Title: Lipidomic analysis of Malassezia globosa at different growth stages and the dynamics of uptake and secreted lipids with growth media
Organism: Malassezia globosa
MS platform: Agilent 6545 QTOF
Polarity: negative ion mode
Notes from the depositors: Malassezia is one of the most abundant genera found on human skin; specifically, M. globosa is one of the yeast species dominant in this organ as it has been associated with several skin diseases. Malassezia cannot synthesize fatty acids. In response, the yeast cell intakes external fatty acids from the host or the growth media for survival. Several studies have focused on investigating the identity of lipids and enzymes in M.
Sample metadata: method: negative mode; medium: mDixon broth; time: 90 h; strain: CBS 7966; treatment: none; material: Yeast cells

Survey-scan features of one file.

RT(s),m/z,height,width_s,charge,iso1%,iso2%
24,223.798,2.0e3,7,-,-,-
28,1033.988,7.4e4,82,-,-,-
39,146.965,2.8e3,1,-,-,-
41,112.986,8.5e3,6,-,-,-
41,955.972,4.1e3,6,1,28,-
41,682.913,1.9e3,3,1,59,23
42,325.185,2.7e3,5,-,-,-
42,339.201,2.1e3,5,-,-,-
43,129.976,2.8e3,3,-,-,-
44,146.966,4.3e3,2,-,-,-
45,133.010,3.2e3,3,-,-,-
45,132.013,2.5e3,2,-,-,-
45,223.798,2.3e3,5,-,-,-
47,229.021,4.8e3,3,-,-,-
47,196.994,3.4e3,2,-,-,-
48,288.988,3.9e3,3,-,-,-
48,348.955,3.1e3,3,1,20,-
50,303.003,6.2e3,3,1,26,11
50,321.006,6.5e3,3,1,18,79
50,152.036,2.4e3,2,-,-,-
51,374.998,1.9e3,3,1,33,-
51,362.970,2.7e3,3,1,34,19
55,407.281,3.3e3,2,1,26,-
57,982.990,3.2e3,22,-,-,-
59,448.308,3.1e3,2,-,-,-
61,405.266,2.9e3,2,1,42,-
63,448.308,1.4e4,2,1,29,7
63,130.017,1.9e3,12,-,-,-
66,167.836,2.9e3,4,-,-,-
66,253.145,4.3e3,3,1,13,-
66,169.834,3.1e3,11,-,-,-
66,209.155,4.7e3,3,1,21,-
75,407.282,2.0e4,2,1,23,6
75,453.287,5.8e3,3,1,26,-
76,293.177,2.0e3,4,1,26,-
83,432.314,6.7e3,3,1,38,8
84,391.287,3.5e3,4,1,32,-
85,459.204,2.0e3,3,1,34,-
88,249.150,2.9e3,4,-,-,-
88,436.308,1.9e3,3,-,-,-
93,277.145,7.9e3,3,1,21,-
112,437.292,1.7e4,3,1,25,7
112,391.287,8.6e3,3,1,34,7
121,966.001,1.0e5,78,1,19,-
121,112.986,8.6e3,8,-,-,-
121,435.294,5.7e3,3,-,-,-
121,392.327,2.5e3,3,-,-,-
122,391.287,2.5e5,3,1,26,4
122,783.580,1.8e4,2,1,50,16
122,427.263,8.9e3,3,1,27,34
122,325.185,4.1e3,3,1,23,-
122,339.202,2.6e3,3,1,31,-
122,437.292,3.6e4,3,1,28,5
122,968.005,4.0e3,78,-,-,-
122,248.972,3.7e3,137,-,-,-
122,311.170,3.0e3,4,-,-,-
122,479.301,2.2e3,3,-,-,-
122,805.561,2.2e3,3,1,59,17
123,436.297,2.4e3,3,-,-,-
127,315.255,2.0e3,4,1,29,-
146,271.229,2.6e3,3,-,-,-
161,169.834,2.6e3,16,-,-,-
172,167.836,2.1e3,23,-,-,-
173,1033.988,7.6e4,78,-,-,-
182,133.010,2.4e3,10,-,-,-
197,1033.988,8.0e4,80,-,-,-
201,291.198,2.9e3,4,-,-,-
226,312.256,4.1e3,4,1,33,-
228,132.013,2.0e3,8,-,-,-
237,170.833,3.8e3,248,-,-,-
243,474.288,2.2e3,4,-,-,-
244,473.285,6.6e3,4,-,-,-
252,172.830,3.4e3,22,-,-,-
256,338.271,1.9e3,4,-,-,-
267,133.010,2.9e3,11,-,-,-
272,982.990,3.7e3,259,-,-,-
314,1033.988,7.7e4,83,-,-,-
332,168.836,2.6e3,12,-,-,-
340,968.005,3.6e3,76,-,-,-
346,133.009,2.3e3,4,-,-,-
361,249.021,2.1e3,4,-,-,-
365,1033.988,7.9e4,76,-,-,-
372,327.234,4.8e3,3,1,22,-
374,202.019,4.0e3,37,-,-,-
374,175.003,2.9e3,9,-,-,-
376,299.261,2.5e3,5,-,-,-
379,174.007,2.2e3,9,-,-,-
386,311.170,4.4e3,4,1,22,-
387,325.185,5.8e3,5,1,19,-
387,339.201,4.2e3,4,1,23,-
388,303.234,7.9e3,4,1,25,-
389,112.986,6.8e3,92,-,-,-
393,982.990,2.9e3,49,-,-,-
394,219.028,2.4e3,2,-,-,-
400,279.234,6.9e3,3,1,27,-
403,329.250,4.8e3,2,1,22,-
407,187.003,2.2e3,7,-,-,-
407,136.863,2.1e3,3,-,-,-
410,204.018,4.3e3,38,-,-,-
413,174.007,2.2e3,18,-,-,-
414,781.564,5.3e3,3,1,47,13
415,130.017,5.1e3,50,-,-,-
416,158.012,9.0e3,51,-,-,-
420,175.021,2.1e3,7,-,-,-
420,201.022,2.3e3,13,-,-,-
420,781.564,3.3e3,3,1,52,-
421,133.009,2.0e3,12,-,-,-
422,129.021,2.2e3,7,-,-,-
423,305.249,2.6e3,2,1,24,-
425,130.996,4.8e3,37,-,-,-
425,205.014,4.8e3,50,-,-,-
426,175.004,3.4e3,26,-,-,-
427,233.009,2.0e3,14,-,-,-
428,105.017,2.4e3,2,-,-,-
428,1033.988,7.7e4,82,-,-,-
428,203.016,4.7e3,50,-,-,-
429,157.015,3.2e3,27,-,-,-
433,487.311,3.6e3,28,-,-,-
435,249.020,2.0e3,4,-,-,-
435,130.000,2.4e3,9,-,-,-
435,159.009,1.2e4,51,1,7,-
436,131.014,6.4e3,51,-,-,-
436,202.019,4.1e3,50,-,-,-
439,417.323,2.7e3,5,-,-,-
439,305.250,4.8e3,3,1,23,-
439,511.476,4.4e3,4,1,38,10
439,337.207,3.3e3,3,-,-,-
439,451.327,2.4e3,4,1,36,-
439,105.017,2.1e3,3,-,-,-
439,413.257,2.1e3,3,-,-,-
439,381.233,2.0e3,3,-,-,-
439,458.261,2.0e3,5,-,-,-
439,309.175,1.9e3,4,-,-,-
440,339.201,1.4e4,3,1,24,9
440,293.179,6.8e3,3,1,19,-
440,265.149,4.0e3,3,1,18,-
440,624.490,3.2e3,2,-,-,-
440,421.229,2.7e3,3,1,27,-
440,255.234,2.3e5,3,1,17,2
440,325.186,2.1e4,3,1,21,5
440,311.170,1.5e4,3,1,20,6
440,415.251,1.1e4,3,1,27,11
440,414.254,7.4e3,3,-,-,-
440,437.311,5.7e3,3,1,29,-
440,387.239,5.4e3,2,-,-,-
440,423.295,4.8e3,4,1,34,-
440,625.487,4.0e3,2,1,54,24
440,597.476,3.7e3,2,1,38,-
440,323.222,2.9e3,3,1,19,-
440,256.253,2.6e3,4,-,-,-
440,373.242,2.6e3,2,-,-,-
440,459.259,2.6e3,3,1,29,-
440,583.479,2.3e3,3,1,46,-
440,451.293,2.0e3,4,-,-,-
440,443.246,1.9e3,3,1,28,-
440,409.280,4.3e3,4,1,34,-
440,297.154,3.6e3,3,1,20,-
440,386.242,2.9e3,3,-,-,-
441,745.613,3.2e3,4,1,50,-
441,457.299,2.0e3,3,-,-,-
441,239.060,2.4e3,3,-,-,-
442,313.079,2.5e3,3,-,-,-
442,223.029,2.4e3,5,-,-,-
444,174.007,2.1e3,4,-,-,-
446,187.004,2.1e3,2,-,-,-
446,487.310,4.7e3,9,1,32,15
446,515.323,2.1e3,9,1,51,-
447,132.868,3.2e3,9,-,-,-
447,157.015,2.8e3,9,-,-,-
447,204.018,3.7e3,9,-,-,-
448,486.314,2.5e3,8,-,-,-
448,130.000,2.3e3,9,-,-,-
448,205.014,5.1e3,9,-,-,-
448,130.997,4.3e3,9,-,-,-
448,175.004,2.8e3,4,-,-,-
448,159.009,1.1e4,9,-,-,-
448,130.017,5.0e3,9,-,-,-
449,131.014,7.8e3,9,-,-,-
449,202.019,3.3e3,8,-,-,-
449,158.012,8.6e3,9,-,-,-
449,203.016,3.6e3,9,-,-,-
449,982.990,2.4e3,8,1,26,-
450,689.538,3.3e3,3,1,48,-
452,485.275,2.0e3,5,1,42,-
452,339.202,2.7e3,4,-,-,-
452,223.029,2.4e3,3,-,-,-
452,325.185,3.7e3,3,1,29,-
452,563.507,3.0e3,3,1,39,-
453,281.250,1.5e5,3,1,19,2
453,311.170,3.3e3,4,-,-,-
453,293.179,2.8e3,3,-,-,-
453,417.324,2.8e3,3,-,-,-
453,451.327,2.2e3,3,1,42,-
453,313.079,4.5e3,3,1,33,-
453,165.041,3.7e3,3,-,-,-
453,239.060,2.6e3,3,-,-,-
453,745.612,2.3e3,4,-,-,-
453,441.266,3.2e3,4,-,-,-
453,440.270,2.8e3,4,-,-,-
460,982.990,2.9e3,64,-,-,-
